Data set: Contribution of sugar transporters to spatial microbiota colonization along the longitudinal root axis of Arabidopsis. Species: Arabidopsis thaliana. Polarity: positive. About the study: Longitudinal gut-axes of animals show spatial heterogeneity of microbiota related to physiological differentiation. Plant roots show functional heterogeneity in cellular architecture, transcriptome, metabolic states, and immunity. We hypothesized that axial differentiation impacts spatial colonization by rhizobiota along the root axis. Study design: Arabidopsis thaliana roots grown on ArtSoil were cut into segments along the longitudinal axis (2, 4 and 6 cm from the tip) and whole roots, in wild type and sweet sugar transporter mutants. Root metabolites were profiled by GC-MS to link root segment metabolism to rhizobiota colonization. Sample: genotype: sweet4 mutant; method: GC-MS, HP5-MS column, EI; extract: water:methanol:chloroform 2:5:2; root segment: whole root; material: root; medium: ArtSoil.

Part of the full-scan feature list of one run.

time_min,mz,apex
13.04,217.1,7.1e4
13.04,333.2,1.9e4
13.25,227.1,3.0e4
13.25,217.1,2.0e5
13.25,73.1,1.9e5
13.25,205.1,1.1e5
13.25,319.2,9.0e4
13.25,103.0,8.4e4
13.25,129.0,5.8e4
13.25,218.1,5.4e4
13.25,204.1,4.1e4
13.25,203.1,3.2e4
13.25,156.1,2.5e4
13.25,133.0,2.3e4
13.25,219.1,2.1e4
13.25,243.1,1.6e4
13.25,317.2,1.6e4
13.25,332.2,1.6e4
13.25,157.0,1.3e4
13.26,307.2,6.0e4
13.26,189.1,4.2e4
13.26,117.0,3.6e4
13.26,191.1,2.0e4
13.26,277.1,1.8e4
13.26,130.0,2.4e4
13.26,101.0,3.0e4
13.27,186.1,1.1e5
13.27,155.0,1.1e5
13.27,128.0,6.6e4
13.27,171.0,3.8e4
13.27,146.1,3.2e4
13.27,102.0,1.6e4
13.27,127.0,2.6e4
13.28,174.1,1.5e4
13.42,117.0,1.8e4
13.51,171.0,1.3e4
13.51,217.1,4.0e4
13.51,333.1,2.1e4
13.51,292.1,2.1e4
13.52,205.1,3.4e4
13.52,103.0,2.1e4
13.53,299.1,3.8e4
13.53,357.1,3.3e4
13.55,116.0,1.5e4
13.56,156.1,4.8e5
13.56,155.1,2.2e5
13.56,245.1,1.4e5
13.56,203.1,6.0e4
13.56,131.0,4.7e4
13.56,128.1,3.9e4
13.56,347.2,3.5e4
13.56,229.1,2.7e4
13.56,126.0,2.5e4
13.56,145.1,2.4e4
13.56,227.1,2.1e4
13.56,100.0,2.0e4
13.56,114.1,1.9e4
13.56,139.1,1.9e4
13.56,230.1,1.6e4
13.56,204.1,1.5e4
13.56,115.0,1.5e4
13.56,301.1,1.5e4
13.56,142.1,1.3e4
13.56,273.1,1.2e4
13.56,72.1,1.2e4
13.56,132.0,1.2e4
13.56,73.1,2.7e5
13.56,133.0,2.6e4
13.56,129.0,1.6e4
13.56,362.2,1.3e4
13.57,257.1,1.6e4
13.57,217.1,3.3e5
13.57,232.1,3.5e4
13.57,450.2,2.6e4
13.57,191.1,1.9e4
13.57,305.1,1.8e4
13.62,292.1,1.3e4
13.68,295.1,1.6e4
13.75,292.1,1.7e4
13.84,334.2,1.7e4
13.87,204.1,1.3e4
13.97,204.1,2.5e4
13.97,191.1,1.3e4
14.01,273.1,1.4e5
14.01,73.1,1.0e5
14.01,211.0,2.0e4
14.01,133.0,1.3e4
14.01,347.1,3.4e4
14.01,375.1,3.1e4
14.01,363.1,3.0e4
14.01,465.2,1.4e4
14.01,183.0,1.2e4
14.01,257.0,1.2e4
14.08,117.0,1.8e4
14.08,285.2,1.5e4
14.09,217.1,1.3e4
14.11,118.0,1.3e4
14.28,73.1,2.9e5
14.28,173.0,2.0e5
14.28,157.0,1.5e5
14.28,129.0,4.9e4
14.28,133.0,2.9e4
14.28,246.1,2.9e4
14.28,290.1,2.8e4
14.28,117.0,2.2e4
14.28,89.0,2.2e4
14.28,103.0,2.0e4
14.28,247.1,1.3e4
14.28,101.0,1.2e4
14.29,316.1,1.3e5
14.29,245.1,7.9e4
14.29,231.1,2.2e4
14.29,143.0,1.6e4
14.29,217.1,1.3e4
14.36,264.1,1.3e4
14.44,228.1,2.7e4
14.44,129.0,1.5e4
14.44,213.1,1.2e4
14.50,129.0,1.3e4
14.50,245.1,1.2e4
14.50,173.0,4.5e4
14.50,157.0,3.1e4
14.50,316.1,2.4e4
14.53,103.0,3.3e4
14.53,217.1,3.8e4
14.53,307.2,2.9e4
14.58,205.1,4.0e4
14.58,275.1,2.4e4
14.58,292.1,1.7e4
14.58,305.1,1.2e4
14.59,217.1,5.2e4
14.59,247.1,1.8e4
14.59,219.1,1.8e4
14.59,157.0,1.7e4
14.59,129.0,1.5e4
14.59,319.2,1.2e4
14.59,133.0,2.0e4
14.59,117.0,1.4e4
14.59,204.1,1.4e4
14.59,73.1,2.5e5
14.59,189.1,5.0e4
14.59,261.1,3.2e4
14.59,103.0,2.7e4
14.59,130.0,2.0e4
14.59,72.1,1.4e4
14.59,190.1,1.3e4
14.60,331.2,2.1e5
14.60,188.1,8.1e4
14.60,187.1,6.1e4
14.60,431.2,5.8e4
14.60,446.2,5.4e4
14.60,243.1,5.1e4
14.60,100.0,5.0e4
14.60,201.1,3.2e4
14.60,146.1,2.6e4
14.60,171.1,2.5e4
14.60,316.1,2.5e4
14.60,357.1,2.2e4
14.60,173.1,2.0e4
14.60,245.1,1.7e4
14.60,330.2,1.5e4
14.60,356.2,1.5e4
14.60,172.1,1.4e4
14.60,258.1,1.3e4
14.60,174.0,1.2e4
14.61,307.1,2.2e4
14.64,518.3,1.7e4
14.64,428.2,1.2e4
14.70,295.1,1.4e4
14.70,204.1,3.6e5
14.75,131.0,4.6e4
14.75,201.1,3.9e4
14.75,130.0,3.8e4
14.75,221.1,2.6e4
14.75,101.0,2.0e4
14.75,114.0,1.4e4
14.75,175.0,1.4e4
14.75,210.1,1.3e4
14.75,319.2,1.6e6
14.75,205.1,1.1e6
14.75,73.1,9.4e5
14.75,147.1,8.0e5
14.75,160.1,5.8e5
14.75,217.1,4.7e5
14.75,103.0,2.2e5
14.75,157.0,1.9e5
14.75,129.0,1.7e5
14.75,117.0,1.4e5
14.75,229.1,1.4e5
14.75,133.0,1.1e5
14.75,189.1,1.1e5
14.75,307.2,6.5e4
14.75,191.1,6.4e4
14.75,291.1,6.3e4
14.75,231.1,5.8e4
14.75,305.1,5.2e4
14.75,89.0,5.1e4
14.75,277.1,4.7e4
14.75,364.2,4.7e4
14.75,230.1,4.1e4
